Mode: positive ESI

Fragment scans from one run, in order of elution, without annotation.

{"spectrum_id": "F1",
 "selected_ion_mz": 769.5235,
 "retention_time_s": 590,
 "peaks": [[81.0312,5],[117.0880,9],[195.1593,4],[447.2974,6],[497.8177,4],[563.3708,5],[679.4620,5],[711.4906,5],[716.1560,6],[716.4758,7],[750.1711,5],[750.5016,11],[765.5236,80],[765.8552,56],[766.1859,38],[766.5306,24],[767.1913,5],[769.5239,100]]}

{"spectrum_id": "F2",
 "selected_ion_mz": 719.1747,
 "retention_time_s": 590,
 "peaks": [[81.0312,15],[117.0931,23],[137.1076,12],[175.1320,11],[433.2937,9],[491.3105,8],[503.3120,10],[547.3744,8],[607.3964,11],[621.4116,10],[679.4816,10],[701.8138,17],[715.1542,11],[716.1509,56],[716.4867,100],[716.8189,77],[717.1608,29],[717.4960,21]]}

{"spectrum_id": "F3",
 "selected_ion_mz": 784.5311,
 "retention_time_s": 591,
 "peaks": [[108.0854,3],[115.0731,3],[137.1059,3],[175.1332,2],[262.1962,4],[297.1924,2],[467.3040,3],[687.1371,3],[735.5031,3],[735.8344,6],[736.4847,3],[780.1972,3],[780.5276,11],[780.8553,6],[781.5301,4],[782.5507,5],[782.8795,8],[784.5322,100]]}

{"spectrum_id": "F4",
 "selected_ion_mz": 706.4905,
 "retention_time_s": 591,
 "peaks": [[99.0792,31],[108.0849,36],[159.1191,17],[166.1261,25],[175.1317,49],[247.8307,37],[331.2291,16],[563.3788,21],[679.4608,20],[686.8130,24],[687.1373,61],[687.4747,45],[687.8012,17],[702.4803,54],[702.8112,100],[703.1516,29],[704.5123,20],[704.8159,17]]}

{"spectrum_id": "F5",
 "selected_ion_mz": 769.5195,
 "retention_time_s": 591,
 "peaks": [[101.0979,9],[117.0915,11],[157.1207,11],[306.2157,12],[716.4893,18],[720.8139,10],[721.4932,8],[750.1967,9],[765.1733,17],[765.5200,88],[765.6663,9],[765.8506,72],[766.1929,29],[766.5203,23],[767.1715,9],[767.5574,11],[767.8708,8],[769.5237,100]]}

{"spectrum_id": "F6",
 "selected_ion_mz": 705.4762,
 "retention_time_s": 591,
 "peaks": [[115.0766,6],[175.1329,5],[215.1555,5],[686.8058,16],[687.1348,6],[701.4735,22],[701.8115,100],[702.1450,98],[702.4824,44],[702.8177,18],[703.1497,6],[703.4970,6],[705.4755,29]]}

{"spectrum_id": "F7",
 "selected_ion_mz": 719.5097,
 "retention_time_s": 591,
 "peaks": [[117.0912,20],[132.0966,8],[157.1207,10],[166.1232,13],[175.1353,10],[268.8165,8],[491.3177,15],[505.3433,10],[554.3765,14],[563.3740,11],[701.4720,12],[702.4833,8],[716.1562,49],[716.4883,100],[716.8260,45],[717.1555,25],[717.5081,13],[717.8208,17]]}

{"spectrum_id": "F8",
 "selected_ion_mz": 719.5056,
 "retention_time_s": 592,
 "peaks": [[99.0830,19],[101.0966,17],[108.0898,21],[130.0984,16],[157.1215,18],[175.1288,18],[233.1761,20],[302.2077,15],[339.8922,16],[387.2345,16],[431.2709,16],[715.8014,20],[716.1505,100],[716.4917,83],[716.8182,51],[717.1550,37],[717.4929,33],[719.5065,43]]}

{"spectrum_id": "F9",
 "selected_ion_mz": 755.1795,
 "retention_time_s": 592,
 "peaks": [[99.0809,10],[101.0956,16],[233.1755,12],[364.2483,9],[487.3148,11],[661.4491,10],[696.4521,10],[701.4749,17],[701.8167,16],[702.1420,10],[731.4968,10],[735.4951,21],[735.8408,14],[750.8474,32],[751.1788,89],[751.5137,64],[751.8506,29],[755.1771,100]]}

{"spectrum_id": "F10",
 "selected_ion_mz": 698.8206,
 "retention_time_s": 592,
 "peaks": [[87.0424,17],[99.0815,19],[117.0897,32],[157.1217,29],[175.1334,19],[215.1466,26],[267.1752,17],[286.8627,19],[291.2164,19],[305.8680,21],[554.3655,22],[695.4815,21],[696.1353,100],[696.4693,78],[696.7187,49],[696.8025,96],[697.1284,36],[697.2167,37]]}

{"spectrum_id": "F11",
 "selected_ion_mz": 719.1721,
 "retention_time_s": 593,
 "peaks": [[117.0929,13],[157.1243,17],[159.1371,17],[215.1473,12],[244.1645,14],[255.1553,12],[273.1807,17],[400.2605,13],[489.3164,24],[632.9315,14],[701.8215,20],[715.8391,15],[716.1520,77],[716.4896,100],[716.8223,57],[717.1500,22],[717.5145,15],[719.1694,24]]}

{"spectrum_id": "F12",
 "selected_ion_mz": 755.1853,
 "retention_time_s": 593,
 "peaks": [[273.1867,8],[340.2421,7],[449.8197,8],[547.3660,7],[701.4717,17],[701.8099,29],[702.1508,13],[723.5245,7],[735.4963,13],[735.8502,7],[750.8361,12],[751.1826,26],[751.5189,52],[751.8469,14],[752.1549,9],[752.8434,8],[753.5339,12],[755.1819,100]]}

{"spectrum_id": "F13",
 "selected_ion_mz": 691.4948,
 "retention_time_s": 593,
 "peaks": [[99.0806,5],[101.0934,6],[108.0850,5],[117.0886,8],[244.1729,4],[247.8326,6],[438.2879,7],[447.2983,7],[687.1385,11],[687.4702,31],[687.8030,100],[688.1385,46],[688.4722,29],[688.9910,5],[689.1462,5]]}

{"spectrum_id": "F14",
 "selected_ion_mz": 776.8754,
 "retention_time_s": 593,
 "peaks": [[99.0795,26],[349.8933,23],[627.9199,15],[674.9487,21],[720.1451,20],[720.8315,63],[721.1611,99],[721.2155,16],[721.4946,100],[721.8334,30],[722.1632,30],[735.4976,16],[773.8409,25],[774.0292,20],[774.1760,35],[774.5097,35],[774.8388,27],[775.1837,30]]}

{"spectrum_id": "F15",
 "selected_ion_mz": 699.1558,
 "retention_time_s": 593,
 "peaks": [[99.0798,32],[101.0969,21],[117.0897,43],[157.1237,24],[186.1216,27],[215.1475,25],[227.8098,30],[247.1585,22],[248.1646,29],[305.8730,27],[496.3245,23],[696.1319,64],[696.4692,100],[696.7009,26],[696.7991,39],[696.9691,21],[697.1321,34],[697.4816,24]]}

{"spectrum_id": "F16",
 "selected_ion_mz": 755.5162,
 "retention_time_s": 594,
 "peaks": [[101.0939,8],[157.1240,13],[389.2465,8],[482.3133,8],[679.4565,8],[691.9721,9],[701.4816,8],[702.1506,20],[711.4648,9],[735.8257,13],[736.1686,14],[737.4918,8],[751.5046,22],[751.8378,8],[752.5074,9],[753.5384,13],[753.5958,8],[755.5172,100]]}

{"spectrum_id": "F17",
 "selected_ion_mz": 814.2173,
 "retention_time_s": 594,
 "peaks": [[87.0413,8],[177.1179,7],[302.2084,8],[583.9087,7],[665.4464,8],[735.4979,8],[735.8333,9],[754.8591,12],[755.1946,17],[755.8597,8],[798.8785,9],[799.2206,8],[811.3092,15],[811.5474,10],[811.8101,10],[811.8924,10],[812.5342,11],[814.2161,100]]}

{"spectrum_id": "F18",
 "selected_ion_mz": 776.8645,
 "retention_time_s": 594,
 "peaks": [[157.1225,11],[158.1339,9],[233.1684,9],[447.2924,8],[468.2990,9],[720.8229,100],[721.1597,46],[721.4896,44],[721.8311,32],[735.5054,8],[773.1945,13],[773.5250,13],[773.8779,15],[774.1861,16],[774.2695,9],[774.5238,8],[774.8560,24],[775.1953,16]]}

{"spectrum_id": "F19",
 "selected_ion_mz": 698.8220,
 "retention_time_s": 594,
 "peaks": [[99.0817,34],[101.0950,20],[117.0912,38],[157.1200,23],[175.1319,17],[215.1448,21],[247.1581,27],[247.8252,27],[380.2454,20],[467.3109,27],[496.3306,27],[525.3461,33],[695.4859,20],[696.1324,86],[696.4722,100],[696.8022,57],[696.9454,17],[697.1411,40]]}

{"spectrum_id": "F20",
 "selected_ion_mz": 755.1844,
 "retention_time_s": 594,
 "peaks": [[81.0694,5],[99.0828,6],[101.0942,6],[117.0935,5],[175.1333,9],[456.3065,5],[701.8089,7],[720.8304,5],[735.5154,13],[735.8380,6],[736.1741,10],[736.5070,5],[751.1760,33],[751.5121,23],[752.1677,5],[753.1848,6],[753.5135,11],[755.1807,100]]}

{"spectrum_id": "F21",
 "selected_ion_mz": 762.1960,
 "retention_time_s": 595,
 "peaks": [[117.0906,30],[186.1246,26],[305.2022,21],[620.3976,27],[705.4750,28],[706.1476,100],[706.4850,65],[706.8190,75],[707.1614,22],[707.4918,33],[735.4763,28],[735.8353,49],[736.1603,21],[758.6566,22],[759.5142,33],[759.8432,62],[760.1796,35],[760.5215,46]]}

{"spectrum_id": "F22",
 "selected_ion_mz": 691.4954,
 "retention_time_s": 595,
 "peaks": [[117.0893,5],[137.1090,7],[186.1228,7],[215.1471,7],[233.1719,8],[248.1759,5],[389.2421,5],[447.2874,6],[687.4646,26],[687.8022,100],[688.1389,45],[688.4804,25],[688.8083,9],[688.9431,6],[689.2021,9],[689.4799,8],[689.7026,7],[691.4920,4]]}

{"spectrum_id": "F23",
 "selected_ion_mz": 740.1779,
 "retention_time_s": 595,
 "peaks": [[117.0916,8],[223.8061,7],[305.8670,7],[496.3200,9],[686.7982,18],[687.1322,26],[687.4728,17],[720.8190,17],[721.1670,8],[721.4847,7],[735.8297,14],[736.1680,85],[736.5048,100],[736.8359,47],[737.1682,21],[737.4975,11],[738.5465,13],[740.1700,41]]}

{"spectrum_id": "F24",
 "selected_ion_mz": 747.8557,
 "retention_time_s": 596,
 "peaks": [[99.0769,30],[233.1755,18],[257.8307,16],[301.2001,16],[388.2460,17],[409.2762,20],[438.2881,19],[489.3136,23],[525.3559,16],[621.4291,20],[721.4952,35],[721.8240,18],[744.2159,17],[744.4893,28],[744.8330,46],[745.1686,100],[745.4995,84],[745.8255,61]]}

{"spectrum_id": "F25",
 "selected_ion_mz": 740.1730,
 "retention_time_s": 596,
 "peaks": [[99.0783,9],[175.1340,11],[686.7979,26],[687.1379,38],[687.4689,19],[700.4723,9],[720.8231,33],[721.1641,28],[721.4850,11],[721.8278,9],[735.8428,13],[736.1700,71],[736.5015,100],[736.8371,68],[737.1580,18],[737.5279,13],[738.5555,15],[740.1694,69]]}

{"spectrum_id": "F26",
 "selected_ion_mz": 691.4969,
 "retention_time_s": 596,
 "peaks": [[108.0854,22],[115.0740,19],[215.1420,12],[233.1769,16],[429.2891,10],[505.3360,19],[621.4108,12],[687.1432,14],[687.4614,26],[687.8030,100],[688.1376,78],[688.4766,30],[688.8038,11],[688.9732,15],[689.2096,11],[689.4682,19],[689.9509,13],[689.9895,13]]}

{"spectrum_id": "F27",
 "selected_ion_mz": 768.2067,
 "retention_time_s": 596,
 "peaks": [[117.0932,6],[287.9172,7],[447.2898,10],[552.4121,8],[621.4249,7],[720.8113,9],[763.8976,6],[764.2001,21],[764.4982,18],[764.8510,100],[764.9788,6],[765.1840,73],[765.5190,55],[765.8556,30],[765.9909,8],[766.1791,12],[766.4993,9],[768.2088,23]]}

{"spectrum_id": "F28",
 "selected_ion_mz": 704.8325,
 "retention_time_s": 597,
 "peaks": [[99.0785,12],[101.0946,12],[108.0860,15],[117.0902,22],[233.1732,20],[244.1684,17],[247.8296,10],[267.1749,16],[325.2213,21],[505.3250,12],[563.3769,11],[622.4199,13],[679.4560,14],[701.4763,98],[701.8103,100],[702.1467,81],[702.4875,48],[702.8145,16]]}

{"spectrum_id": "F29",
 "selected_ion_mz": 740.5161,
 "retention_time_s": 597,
 "peaks": [[94.0695,19],[99.0803,14],[108.0858,18],[175.1289,15],[186.1232,13],[224.1677,14],[686.7961,46],[687.1387,36],[687.4701,19],[721.1696,38],[721.4896,53],[721.8108,22],[736.4972,52],[736.8377,100],[737.1670,40],[737.5023,42],[738.0103,13],[738.5403,55]]}

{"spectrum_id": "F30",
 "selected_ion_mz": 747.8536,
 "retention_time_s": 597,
 "peaks": [[117.0909,26],[166.1257,35],[248.1604,24],[335.2168,26],[344.9052,28],[365.2537,21],[424.2750,22],[438.2885,22],[466.3056,25],[706.1512,26],[721.4930,35],[721.8191,36],[744.2427,35],[744.8312,100],[745.1660,82],[745.5137,72],[745.8235,93],[746.2134,33]]}

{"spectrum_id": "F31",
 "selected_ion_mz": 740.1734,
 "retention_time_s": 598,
 "peaks": [[117.0928,8],[157.1216,9],[215.1440,10],[233.1738,9],[686.7994,24],[687.1374,22],[687.4667,11],[720.8251,16],[721.1605,21],[721.4989,9],[735.8363,16],[736.1676,82],[736.5018,72],[736.8367,46],[737.1683,10],[737.2001,7],[738.5499,19],[740.1719,100]]}

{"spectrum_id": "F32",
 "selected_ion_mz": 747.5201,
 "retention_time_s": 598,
 "peaks": [[206.1382,27],[223.8081,29],[247.8287,43],[281.8500,33],[305.8748,31],[424.7789,27],[437.2762,33],[518.8348,36],[621.4196,37],[706.1517,31],[721.1634,58],[721.4966,40],[737.5015,28],[744.5027,41],[744.8254,100],[745.1661,92],[745.5086,60],[745.8319,60]]}

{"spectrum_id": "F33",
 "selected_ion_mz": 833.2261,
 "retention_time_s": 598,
 "peaks": [[99.0793,7],[173.0774,28],[288.1736,7],[403.7535,7],[594.1281,7],[735.5067,7],[748.5433,7],[755.1851,7],[778.8536,6],[779.1917,10],[784.1999,8],[807.6480,8],[829.0920,9],[829.2262,25],[829.5636,8],[831.5474,17],[831.5807,17],[833.2323,100]]}

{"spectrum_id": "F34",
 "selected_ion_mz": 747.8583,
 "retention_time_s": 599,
 "peaks": [[115.0744,29],[157.1174,43],[175.1377,39],[186.1222,29],[233.1782,45],[363.9057,39],[395.2509,33],[482.3069,28],[496.3266,29],[598.3987,39],[721.4994,29],[721.8480,48],[743.8346,29],[744.8373,80],[744.9882,44],[745.1690,100],[745.5007,64],[745.8425,33]]}

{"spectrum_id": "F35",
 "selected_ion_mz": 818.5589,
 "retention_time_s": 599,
 "peaks": [[117.0871,7],[292.1764,9],[355.9937,6],[475.2926,7],[722.1771,6],[760.3343,7],[769.8606,6],[798.8603,9],[799.2081,10],[799.5460,8],[813.8817,6],[814.2069,14],[814.5507,35],[814.8801,26],[815.0536,10],[815.0898,7],[815.2116,6],[818.5557,100]]}

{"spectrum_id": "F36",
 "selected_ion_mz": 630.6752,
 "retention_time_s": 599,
 "peaks": [[151.0725,52],[206.1372,59],[295.1008,70],[374.2378,57],[380.7414,57],[387.2384,52],[425.7573,81],[447.2916,52],[511.3760,70],[543.7523,61],[562.3717,91],[596.4459,69],[617.4036,67],[627.1468,65],[627.4056,100],[627.6674,69],[627.7711,61],[628.4170,83]]}

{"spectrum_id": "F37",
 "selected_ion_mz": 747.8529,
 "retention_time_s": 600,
 "peaks": [[117.0912,24],[157.1218,54],[215.1456,20],[237.1574,23],[247.8288,35],[291.2144,27],[402.2540,31],[409.2703,25],[467.8080,19],[569.3694,20],[721.1525,20],[721.4897,62],[737.4897,19],[744.8336,56],[745.1566,64],[745.5001,100],[745.8351,64],[747.8574,21]]}

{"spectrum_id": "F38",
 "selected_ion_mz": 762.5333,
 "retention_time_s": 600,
 "peaks": [[99.0813,20],[101.0695,21],[117.0917,11],[331.2299,16],[424.2813,13],[467.8184,11],[503.3124,11],[705.4807,11],[706.1442,46],[706.4839,100],[706.8196,47],[707.1604,26],[707.4590,10],[740.1715,11],[759.5034,21],[759.8354,22],[760.1697,24],[760.4880,24]]}

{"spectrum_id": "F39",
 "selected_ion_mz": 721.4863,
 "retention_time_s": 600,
 "peaks": [[244.1638,1],[247.8309,2],[273.1891,2],[281.8524,1],[306.2050,2],[339.8923,2],[380.2404,1],[389.2536,1],[445.2730,2],[467.3057,2],[607.3951,2],[663.4508,2],[664.4456,2],[685.4361,13],[719.1636,2],[719.5140,4],[719.8384,2],[721.4926,100]]}

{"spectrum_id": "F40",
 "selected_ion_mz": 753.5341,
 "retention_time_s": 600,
 "peaks": [[117.0892,10],[175.1318,8],[233.1748,7],[279.2014,7],[447.2925,7],[467.3085,9],[505.3165,8],[677.4420,8],[706.8284,7],[749.8390,17],[749.9991,8],[750.1741,69],[750.5107,100],[750.8432,67],[751.0832,8],[751.1772,14],[751.4827,11],[751.5312,7]]}

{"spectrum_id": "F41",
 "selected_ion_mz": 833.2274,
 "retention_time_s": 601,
 "peaks": [[99.0816,7],[117.0973,5],[173.0797,69],[707.1232,6],[752.5297,5],[773.8947,6],[774.0040,6],[779.4940,5],[784.2026,6],[816.0734,5],[828.5732,7],[829.2385,12],[829.5508,12],[829.6188,8],[830.0898,6],[831.5696,9],[831.7197,5],[833.2245,100]]}

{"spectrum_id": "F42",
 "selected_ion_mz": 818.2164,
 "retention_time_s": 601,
 "peaks": [[99.0779,11],[101.0944,20],[133.0872,12],[467.9735,12],[526.3423,13],[685.4346,16],[706.1487,17],[743.0612,11],[769.8481,21],[810.6074,11],[813.8791,32],[814.2208,65],[814.5558,53],[814.8798,15],[814.9977,23],[815.2177,29],[816.5662,31],[818.2178,100]]}

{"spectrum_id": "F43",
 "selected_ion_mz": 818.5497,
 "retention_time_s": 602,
 "peaks": [[137.1003,5],[244.1683,6],[358.2880,5],[651.4078,5],[685.4321,9],[686.4265,5],[706.8312,7],[721.1646,7],[769.5253,5],[769.8596,8],[798.8751,8],[814.2167,6],[814.5575,10],[814.8795,5],[815.5461,6],[816.5617,13],[816.8930,10],[818.5511,100]]}

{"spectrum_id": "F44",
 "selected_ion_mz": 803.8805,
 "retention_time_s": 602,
 "peaks": [[99.0784,10],[175.1339,6],[215.1471,9],[403.0669,6],[481.0836,7],[721.4946,8],[754.8717,7],[755.5117,6],[796.5459,9],[799.5350,31],[799.8762,33],[800.0614,18],[800.2171,20],[800.5663,12],[801.4963,10],[801.8962,12],[802.2302,10],[803.8782,100]]}

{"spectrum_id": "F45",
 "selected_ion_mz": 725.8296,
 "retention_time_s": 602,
 "peaks": [[495.2655,4],[663.4454,6],[664.4537,6],[685.4344,100],[686.4403,46],[687.4451,12],[706.1547,6],[721.8275,12],[722.1562,7],[725.8265,12]]}

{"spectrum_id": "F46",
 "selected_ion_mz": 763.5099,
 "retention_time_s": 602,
 "peaks": [[101.0706,100],[117.0932,14],[253.1634,12],[291.8477,10],[591.4014,11],[706.1475,88],[706.4847,97],[706.8164,82],[707.1462,32],[707.4728,15],[737.5140,10],[740.1752,21],[740.4958,21],[740.8409,11],[759.5034,14],[759.8452,13],[760.1683,28],[760.5209,16]]}

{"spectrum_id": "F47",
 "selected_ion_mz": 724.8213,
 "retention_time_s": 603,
 "peaks": [[495.2681,4],[607.3909,6],[663.4524,13],[664.4612,6],[685.4360,100],[686.4379,46],[687.4410,9],[720.8229,20],[721.1577,100],[721.4928,80],[721.8287,37],[722.1617,15],[722.4909,7],[724.8198,13]]}

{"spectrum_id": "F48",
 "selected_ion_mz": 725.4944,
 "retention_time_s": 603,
 "peaks": [[551.3322,4],[663.4540,5],[664.4587,4],[685.4357,100],[686.4410,43],[687.4355,8],[706.1429,6],[706.4810,4],[721.4913,15],[721.8271,21],[722.1609,14],[725.4940,22]]}

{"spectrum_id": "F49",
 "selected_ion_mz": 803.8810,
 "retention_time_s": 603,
 "peaks": [[365.4123,9],[402.2656,9],[497.3243,9],[685.4454,11],[706.4879,15],[750.1650,11],[754.8475,12],[784.2271,8],[784.5200,10],[791.6143,9],[799.5370,14],[799.8707,35],[800.2162,21],[800.5419,9],[800.8886,9],[801.0565,9],[801.8828,13],[803.8803,100]]}

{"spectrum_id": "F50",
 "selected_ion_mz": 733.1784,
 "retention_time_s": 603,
 "peaks": [[175.1312,29],[214.1428,23],[233.1770,34],[388.2405,24],[402.2602,23],[409.7641,23],[447.2924,31],[489.3247,31],[496.3245,34],[679.4609,25],[706.4835,28],[706.8126,52],[707.1558,45],[730.1583,98],[730.4888,100],[730.8304,50],[731.1689,39],[731.4979,61]]}

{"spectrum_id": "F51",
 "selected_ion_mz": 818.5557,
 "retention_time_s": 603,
 "peaks": [[99.0801,9],[186.1250,5],[325.8889,6],[409.2708,5],[505.3281,5],[665.4292,5],[686.4454,5],[706.8036,7],[740.1607,8],[769.5287,7],[770.5351,7],[775.2162,5],[793.8621,5],[798.8777,8],[802.8228,6],[814.2117,9],[814.5546,13],[818.5558,100]]}

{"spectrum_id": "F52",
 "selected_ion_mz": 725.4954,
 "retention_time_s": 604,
 "peaks": [[663.4530,6],[664.4584,5],[685.4351,100],[686.4379,34],[687.4422,9],[706.4826,6],[706.8154,4],[721.4918,22],[721.8288,18],[722.1586,14],[723.5027,4],[725.4947,24]]}

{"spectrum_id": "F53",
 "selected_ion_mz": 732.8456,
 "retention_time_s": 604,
 "peaks": [[108.0854,32],[157.1225,26],[243.1556,31],[301.2010,33],[301.8662,26],[409.7686,40],[445.2778,25],[447.2906,27],[489.3182,27],[496.3312,37],[524.3403,38],[706.4554,29],[706.4962,62],[730.1534,100],[730.4943,95],[730.5646,26],[730.8284,69],[731.1550,57]]}

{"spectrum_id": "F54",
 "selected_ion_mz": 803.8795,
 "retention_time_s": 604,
 "peaks": [[175.1413,7],[685.4424,6],[706.1446,8],[706.4797,7],[736.1798,6],[749.8376,9],[750.1711,10],[784.8669,8],[799.5337,13],[799.8792,22],[800.0649,10],[800.2026,27],[800.5475,10],[801.0536,9],[801.2098,7],[801.8994,10],[802.0485,8],[803.8845,100]]}

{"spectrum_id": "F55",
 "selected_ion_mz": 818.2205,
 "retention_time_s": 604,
 "peaks": [[233.1769,8],[604.4370,4],[705.4957,5],[706.4839,4],[706.8295,5],[725.4925,4],[740.5244,5],[759.8455,5],[781.7305,4],[799.5344,5],[812.1971,4],[813.8777,4],[814.2185,28],[814.5558,8],[814.8857,4],[815.0527,4],[816.5677,6],[818.2217,100]]}

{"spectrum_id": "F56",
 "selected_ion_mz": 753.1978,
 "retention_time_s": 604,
 "peaks": [[81.0317,15],[175.1299,24],[306.2013,27],[394.7060,16],[467.3169,15],[475.8460,15],[495.3296,18],[663.4614,16],[706.4785,26],[749.5073,48],[749.5544,15],[749.8353,78],[750.1741,100],[750.5121,69],[750.8442,65],[751.1745,29],[751.4998,27],[753.1911,24]]}

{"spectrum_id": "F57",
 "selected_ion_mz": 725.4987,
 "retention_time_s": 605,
 "peaks": [[551.3196,4],[663.4592,12],[664.4618,5],[685.4370,100],[686.4365,34],[687.4442,9],[706.1360,6],[706.4846,4],[721.4946,20],[721.8273,24],[722.1619,11],[725.4922,38]]}

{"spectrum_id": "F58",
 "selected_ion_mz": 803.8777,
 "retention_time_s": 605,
 "peaks": [[99.0799,5],[391.2585,8],[526.3512,9],[549.3609,5],[672.3138,5],[706.4982,7],[718.9667,5],[740.2204,6],[754.5117,7],[784.8636,6],[799.1611,4],[799.5405,20],[799.8695,20],[800.5436,10],[800.6414,5],[801.1791,5],[801.6340,6],[803.8783,100]]}

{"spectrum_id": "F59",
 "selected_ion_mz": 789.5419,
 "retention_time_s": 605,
 "peaks": [[124.0858,46],[125.0826,15],[157.1270,9],[175.1305,16],[383.2578,12],[447.2957,10],[706.1400,13],[706.8278,13],[735.4915,20],[735.8592,14],[737.5238,10],[769.8562,15],[770.1844,16],[784.5460,10],[785.1970,20],[785.5470,31],[786.5163,12],[789.5379,100]]}

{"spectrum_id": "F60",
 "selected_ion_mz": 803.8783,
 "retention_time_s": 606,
 "peaks": [[99.0802,3],[115.0743,3],[553.3594,3],[706.4734,3],[715.8974,3],[749.4916,4],[755.1779,4],[755.8522,4],[793.8938,3],[799.8821,9],[800.0877,5],[800.2177,7],[800.5123,3],[800.5552,3],[801.0642,4],[801.9001,12],[802.2072,8],[803.8821,100]]}
